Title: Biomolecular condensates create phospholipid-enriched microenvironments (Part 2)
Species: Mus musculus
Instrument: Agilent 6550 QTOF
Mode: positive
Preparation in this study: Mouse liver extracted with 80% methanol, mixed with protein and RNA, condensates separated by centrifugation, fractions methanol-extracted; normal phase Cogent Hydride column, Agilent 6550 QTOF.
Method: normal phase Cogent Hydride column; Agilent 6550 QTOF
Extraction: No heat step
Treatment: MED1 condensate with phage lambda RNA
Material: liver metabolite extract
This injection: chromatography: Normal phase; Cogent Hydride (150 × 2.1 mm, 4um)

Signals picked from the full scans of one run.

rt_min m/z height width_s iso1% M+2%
0.58 391.2 4.8e4 3 - -
0.59 391.3 1.9e5 11 26 7
0.59 371.3 1.4e5 4 34 -
0.59 129.1 9.6e4 5 - -
0.59 187.1 7.8e4 5 - -
0.59 978.1 7.4e4 5 42 -
0.59 149.0 7.3e4 19 - -
0.59 691.0 6.2e4 6 27 -
0.59 325.3 3.8e4 4 - -
0.59 363.3 3.8e4 4 - -
0.59 1007.1 3.8e4 5 - -
0.59 311.2 3.7e4 4 - -
0.61 293.1 7.9e6 41 11 2
0.61 317.1 1.2e6 7 2 2
0.61 346.0 4.9e5 9 15 3
0.61 419.1 2.9e5 15 24 4
0.61 650.1 2.9e5 5 23 -
0.61 609.1 2.4e5 16 21 7
0.61 292.1 1.8e5 11 - -
0.61 662.1 1.5e5 5 27 -
0.61 318.1 1.4e5 9 18 -
0.61 679.1 1.3e5 5 27 -
0.61 235.1 1.3e5 18 11 -
0.61 638.1 1.2e5 18 26 -
0.61 451.1 8.0e4 14 26 -
0.61 433.1 7.2e4 16 - -
0.61 342.0 6.5e4 11 20 -
0.61 283.2 5.8e4 4 - -
0.61 285.2 5.7e4 6 - -
0.61 954.1 5.5e4 15 37 -
0.61 925.2 5.4e4 11 37 -
0.61 110.1 5.2e4 15 - -
0.61 229.1 4.2e4 17 27 24
0.61 437.1 4.0e4 13 22 -
0.61 355.0 3.8e4 13 - -
0.61 966.2 3.8e4 4 - -
0.63 371.3 5.7e4 28 - -
0.63 382.0 4.7e4 16 - -
0.63 132.1 3.9e4 41 - -
0.64 307.1 3.2e6 41 12 2
0.64 195.1 4.1e4 6 - -
0.66 313.3 8.4e4 14 - -
0.66 327.3 6.5e4 8 - -
0.66 271.2 6.1e4 7 24 -
0.66 313.2 5.2e4 7 - -
0.66 339.3 4.0e4 43 - -
0.68 200.1 4.8e4 17 - -
0.68 327.2 4.7e4 8 - -
0.68 186.1 4.3e4 19 - -
0.69 201.1 4.4e5 17 17 -
0.69 269.2 8.1e4 9 - -
0.69 131.1 5.8e4 41 - -
0.69 237.1 4.6e4 42 22 -
0.71 269.2 1.1e5 12 - -
0.71 199.2 4.0e4 42 - -
0.74 255.2 9.8e4 43 22 -
0.74 313.3 9.1e4 17 - -
0.74 299.2 8.2e4 42 - -
0.74 213.2 7.0e4 43 18 -
0.74 327.3 6.9e4 15 24 -
0.74 341.3 6.1e4 31 - -
0.74 299.2 6.0e4 11 - -
0.76 241.2 1.0e5 43 22 -
0.76 61.0 5.6e4 17 - -
0.76 327.3 5.0e4 5 33 -
0.76 341.3 4.6e4 17 - -
0.76 338.3 4.1e4 33 - -
0.78 89.1 2.2e5 20 - -
0.79 292.1 1.7e5 30 - -
0.79 160.1 8.2e4 41 - -
0.79 264.1 7.6e4 41 25 -
0.79 327.2 6.9e4 4 - -
0.79 257.2 5.9e4 14 - -
0.79 901.2 4.1e4 18 - -
0.81 297.2 7.6e4 18 - -
0.82 255.2 8.3e4 16 - -
0.82 346.3 3.9e4 16 - -
0.82 300.3 3.7e4 19 - -
0.84 353.3 3.7e4 21 - -
0.86 491.3 6.6e4 8 - -
0.86 360.3 3.8e4 18 - -
0.87 440.3 3.7e4 10 - -
0.91 327.3 7.3e4 29 - -
0.91 646.3 3.9e4 9 - -
0.91 316.2 3.6e4 9 - -
0.92 60.0 1.3e5 50 - -
0.92 415.2 1.1e5 42 26 -
0.92 432.2 5.6e4 42 - -
0.92 216.0 5.3e4 9 - -
0.92 346.3 4.3e4 7 24 -
0.92 332.2 4.0e4 11 - -
0.94 313.3 9.2e4 10 - -
0.94 283.2 8.0e4 43 - -
0.94 271.2 7.3e4 42 - -
0.94 257.2 6.4e4 26 - -
0.94 243.2 5.5e4 27 - -
0.94 545.3 4.7e4 5 - -
0.94 343.3 4.5e4 32 - -
0.94 369.3 4.4e4 24 - -
0.94 374.3 4.3e4 42 - -
0.94 344.3 4.0e4 26 25 -
0.94 300.3 3.7e4 11 - -
0.96 353.2 7.5e4 42 - -
0.96 355.3 6.0e4 35 18 -
0.96 181.1 4.2e4 37 - -
0.97 269.2 9.9e4 31 28 -
0.97 297.3 8.5e4 15 28 -
0.97 475.3 6.9e4 8 35 -
0.97 341.3 6.8e4 14 - -
0.97 492.3 6.1e4 7 31 -
0.97 325.3 4.1e4 41 28 -
0.97 286.2 3.7e4 18 - -
0.99 504.3 1.5e6 5 31 6
0.99 487.3 3.0e5 6 30 6
0.99 545.4 9.4e4 4 51 30
0.99 532.4 8.7e4 6 42 28
0.99 565.3 4.7e4 6 40 -
0.99 655.3 4.1e4 27 - -
1.01 564.4 6.8e4 4 - -
1.01 550.3 5.6e4 5 33 -
1.01 355.3 4.1e4 29 - -
1.02 436.4 5.1e4 4 - -
1.02 346.3 4.1e4 6 - -
1.11 496.3 8.0e4 8 29 -
1.11 243.2 5.5e4 37 - -
1.11 344.3 4.0e4 10 27 -
1.12 385.3 1.9e5 8 18 13
1.12 884.5 9.6e4 7 53 -
1.12 849.5 7.3e4 7 54 22
1.12 355.3 5.6e4 13 - -
1.12 370.3 4.5e4 43 - -
1.12 867.5 4.2e4 7 57 -
1.12 388.3 3.8e4 30 - -
1.12 316.2 3.8e4 16 28 -
1.14 386.3 5.4e4 7 - -
1.14 223.2 3.7e4 12 - -
1.16 325.3 6.0e4 43 - -
1.16 332.2 4.0e4 15 - -
1.16 211.1 3.9e4 42 - -
1.17 297.3 8.4e4 25 29 -
1.17 257.2 6.8e4 28 18 -
1.17 213.1 6.4e4 42 19 -
1.17 315.3 5.9e4 43 - -
1.17 314.3 4.9e4 42 - -
1.17 229.1 4.5e4 42 - -
1.17 346.3 4.3e4 13 - -
1.17 360.3 4.3e4 24 - -
1.19 313.3 1.0e5 7 19 -
1.19 241.2 9.0e4 42 - -
1.19 227.2 7.7e4 42 20 -
1.19 285.2 7.5e4 43 23 -
1.19 341.3 7.0e4 8 21 -
1.19 59.1 6.2e4 42 - -
1.19 337.3 5.7e4 10 - -
1.19 330.3 5.6e4 42 - -
1.19 195.1 5.5e4 44 18 -
1.19 343.3 4.6e4 15 29 -
1.19 246.2 4.5e4 42 - -
1.19 328.3 4.4e4 32 - -
1.19 344.3 4.3e4 9 - -
1.19 342.3 4.2e4 42 - -
1.19 302.2 3.7e4 41 - -
1.19 243.2 3.7e4 7 - -
1.21 269.2 1.1e5 17 23 -
1.21 297.3 8.2e4 14 30 -
1.21 327.3 8.0e4 20 18 -
1.21 329.3 4.9e4 42 30 -
1.21 287.2 4.4e4 43 - -
1.21 300.3 4.3e4 20 - -
1.21 260.2 4.1e4 40 22 -
1.21 358.3 4.1e4 43 25 -
1.21 357.3 4.0e4 43 - -
1.21 286.2 4.0e4 17 - -
1.22 464.3 3.1e5 8 31 8
1.22 500.3 1.9e5 8 30 -
1.22 482.3 1.3e5 8 31 9
1.22 331.1 1.1e5 18 - -
1.22 255.2 1.0e5 26 - -
1.22 299.3 9.2e4 31 - -
1.22 285.2 8.6e4 40 20 -
1.22 339.3 8.3e4 29 15 -
1.22 297.3 8.3e4 5 30 -
1.22 283.3 7.8e4 40 25 -
1.22 271.2 7.1e4 41 - -
1.22 311.3 6.8e4 43 22 -
1.22 355.3 6.0e4 7 21 -
1.22 243.2 5.9e4 15 25 -
1.22 301.2 5.4e4 42 18 -
1.22 311.3 5.4e4 41 28 -
1.22 517.3 5.4e4 8 32 -
1.22 257.2 5.1e4 12 25 -
1.22 371.3 4.9e4 16 - -
1.22 369.3 4.7e4 19 25 -
1.22 276.2 4.6e4 41 23 -
1.22 123.1 4.5e4 43 - -
1.22 329.1 4.4e4 13 27 -
1.22 199.1 4.2e4 42 - -
1.22 372.3 4.1e4 44 - -
1.22 239.2 4.0e4 42 - -
1.22 338.3 3.9e4 10 - -
